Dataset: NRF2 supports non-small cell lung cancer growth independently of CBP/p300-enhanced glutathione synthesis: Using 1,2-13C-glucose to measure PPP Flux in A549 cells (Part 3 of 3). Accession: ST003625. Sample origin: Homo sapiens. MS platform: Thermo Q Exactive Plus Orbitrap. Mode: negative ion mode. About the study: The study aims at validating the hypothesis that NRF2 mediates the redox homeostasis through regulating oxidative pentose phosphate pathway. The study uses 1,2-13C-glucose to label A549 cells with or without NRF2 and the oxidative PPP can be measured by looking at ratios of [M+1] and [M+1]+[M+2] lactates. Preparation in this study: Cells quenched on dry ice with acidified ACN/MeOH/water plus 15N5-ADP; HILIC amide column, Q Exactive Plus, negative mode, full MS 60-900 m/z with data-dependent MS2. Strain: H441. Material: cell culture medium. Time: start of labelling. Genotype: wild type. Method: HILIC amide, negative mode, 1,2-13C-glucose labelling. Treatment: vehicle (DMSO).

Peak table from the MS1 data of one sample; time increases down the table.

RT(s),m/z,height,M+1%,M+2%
171,112.984,8.0e5,-,-
171,172.993,7.8e4,-,-
172,134.893,2.7e5,-,-
172,96.968,7.3e4,-,-
172,169.876,2.0e5,-,-
172,248.846,1.8e5,-,-
172,313.042,6.6e4,-,-
172,91.002,9.2e5,-,-
172,88.003,1.6e5,-,-
172,105.018,2.2e5,-,-
172,215.128,7.9e4,-,-
172,125.899,7.4e4,-,-
172,129.975,5.7e4,-,-
173,249.103,1.2e5,-,-
173,251.059,9.1e4,-,-
173,91.002,1.0e6,3,-
173,200.998,6.7e4,-,-
173,142.982,5.9e4,-,-
174,106.040,8.5e5,-,-
174,107.035,7.1e4,-,-
174,100.932,8.7e5,-,-
174,101.932,1.1e5,-,-
174,122.974,8.9e4,-,-
174,141.985,7.7e4,-,-
174,98.938,5.9e4,-,-
174,174.955,3.3e5,-,-
174,144.922,2.9e5,-,-
174,115.919,2.0e5,-,-
174,128.958,7.9e4,-,-
174,112.984,8.9e5,-,-
174,115.039,3.2e5,-,-
174,165.022,2.3e5,8,-
174,218.963,1.4e5,-,-
176,188.971,8.3e5,-,-
176,106.040,6.1e5,-,-
176,116.933,1.4e5,-,-
176,145.049,1.1e5,-,-
176,107.035,6.6e4,-,-
176,125.899,8.2e4,-,-
177,61.019,7.4e4,-,-
177,135.067,3.2e5,-,-
178,62.003,1.1e5,-,-
178,203.990,1.0e5,-,-
178,249.100,1.6e5,-,-
179,125.899,7.2e4,-,-
179,106.040,4.5e5,-,-
179,121.040,1.1e5,-,-
179,95.975,6.2e4,-,-
180,311.020,8.1e4,-,-
180,134.046,1.3e5,-,-
180,130.991,3.4e5,-,-
180,248.844,1.6e5,-,-
180,146.907,1.3e5,-,-
180,360.977,8.2e4,-,-
180,355.978,7.2e4,-,-
181,115.039,4.1e5,-,-
181,129.055,2.9e5,-,-
181,187.009,1.9e5,-,-
181,286.912,1.6e5,-,-
181,270.975,9.9e4,-,-
181,288.909,8.6e4,-,-
181,391.908,7.6e4,-,-
181,125.899,9.3e4,-,-
182,91.029,5.1e5,-,-
182,142.974,1.3e5,-,-
183,106.040,7.7e5,-,-
183,169.876,1.6e5,-,-
183,61.971,1.0e5,-,-
183,116.971,1.0e5,-,-
184,125.899,8.2e4,-,-
185,91.029,4.7e5,-,-
185,131.034,7.1e4,-,-
186,249.100,1.5e5,-,-
186,199.987,5.9e4,-,-
187,217.011,7.4e4,-,-
187,115.075,2.5e5,-,-
188,106.040,5.9e5,-,-
188,91.029,5.2e5,-,-
188,89.023,4.8e5,6,-
188,125.899,7.7e4,-,-
189,248.846,1.3e5,-,-
189,121.040,1.1e5,-,-
189,201.113,7.5e4,-,-
189,125.899,7.9e4,-,-
190,137.034,1.6e5,-,-
190,169.876,1.6e5,-,-
190,124.050,1.4e5,-,-
190,120.055,1.2e5,-,-
191,121.028,2.8e5,-,-
191,130.991,2.5e5,-,-
191,125.899,9.0e4,-,-
191,132.056,1.4e5,-,-
191,249.100,1.3e5,-,-
191,148.050,6.8e4,-,-
191,107.043,1.0e5,-,-
192,141.020,7.4e4,-,-
192,91.029,6.7e5,-,-
192,121.040,1.3e5,-,-
192,125.899,8.9e4,-,-
194,125.899,8.2e4,-,-
194,169.876,1.5e5,-,-
194,248.846,1.3e5,-,-
195,94.979,3.7e5,-,-
195,217.011,7.3e4,-,-
195,125.899,9.1e4,-,-
196,91.029,6.4e5,-,-
196,109.039,3.5e5,-,-
196,132.056,2.6e5,-,-
196,107.035,2.2e5,-,-
196,124.050,2.0e5,-,-
196,130.040,1.9e5,-,-
196,145.050,1.8e5,-,-
196,121.040,1.8e5,-,-
196,120.055,1.6e5,-,-
196,105.045,1.5e5,-,-
196,131.035,1.4e5,-,-
196,186.077,8.9e4,-,-
196,155.107,8.2e4,-,-
196,142.040,7.1e4,-,-
196,115.039,5.0e5,-,-
196,249.097,1.1e5,-,-
197,199.037,8.0e4,-,-
198,128.034,6.0e5,6,-
198,109.039,2.7e5,-,-
198,107.035,1.4e5,-,-
198,105.045,1.3e5,-,-
198,121.040,1.8e5,-,-
199,60.019,1.9e5,-,-
199,171.065,2.3e5,12,-
200,60.018,1.3e5,-,-
200,91.029,6.6e5,-,-
200,121.039,2.3e5,-,-
200,217.011,8.4e4,-,-
200,104.024,5.8e4,-,-
200,60.017,2.3e5,-,-
201,109.039,4.9e5,-,-
201,132.056,3.0e5,-,-
201,124.050,2.3e5,-,-
201,107.035,2.1e5,-,-
201,145.050,1.9e5,-,-
201,120.055,1.7e5,-,-
201,130.040,1.7e5,-,-
201,163.062,1.4e5,-,-
201,122.035,1.3e5,-,-
201,148.051,1.3e5,-,-
201,136.050,1.3e5,-,-
201,118.040,1.3e5,-,-
201,134.035,1.2e5,-,-
201,133.051,9.9e4,-,-
201,150.066,8.0e4,-,-
201,107.024,7.5e4,-,-
201,147.066,6.7e4,-,-
201,121.051,6.2e4,-,-
201,144.056,5.7e4,-,-
201,142.050,5.7e4,-,-
202,141.019,9.9e4,-,-
202,125.899,9.8e4,-,-
202,91.029,6.2e5,-,-
203,121.039,2.6e5,-,-
203,61.971,1.2e5,-,-
203,107.035,2.0e5,-,-
203,116.034,8.5e4,-,-
203,121.039,3.2e5,-,-
203,249.100,1.1e5,-,-
204,433.068,1.5e5,29,-
204,141.070,6.6e4,-,-
204,219.977,6.1e4,-,-
204,217.011,8.5e4,-,-
205,170.990,5.9e4,-,-
205,124.050,1.9e5,-,-
205,132.056,1.3e5,-,-
205,134.035,8.1e4,-,-
205,175.062,6.1e4,-,-
206,121.040,3.7e5,-,-
206,187.097,2.9e5,12,-
206,311.020,2.3e5,-,-
206,169.876,1.8e5,-,-
206,116.933,1.3e5,-,-
206,141.010,7.3e4,-,-
206,140.962,7.9e4,-,-
206,408.067,5.7e4,-,-
206,61.019,1.3e5,-,-
207,109.039,5.2e5,-,-
207,124.050,3.0e5,-,-
207,132.056,2.1e5,-,-
207,107.035,1.9e5,-,-
207,163.061,1.8e5,-,-
207,145.051,1.7e5,-,-
207,136.050,1.6e5,-,-
207,148.051,1.4e5,-,-
207,122.035,1.4e5,-,-
207,121.051,9.9e4,-,-
207,107.024,9.2e4,-,-
207,149.046,7.1e4,-,-
207,147.067,6.7e4,-,-
207,110.035,1.6e5,-,-
207,120.055,1.3e5,-,-
208,125.899,1.0e5,-,-
208,141.070,8.7e4,-,-
208,169.876,1.7e5,-,-
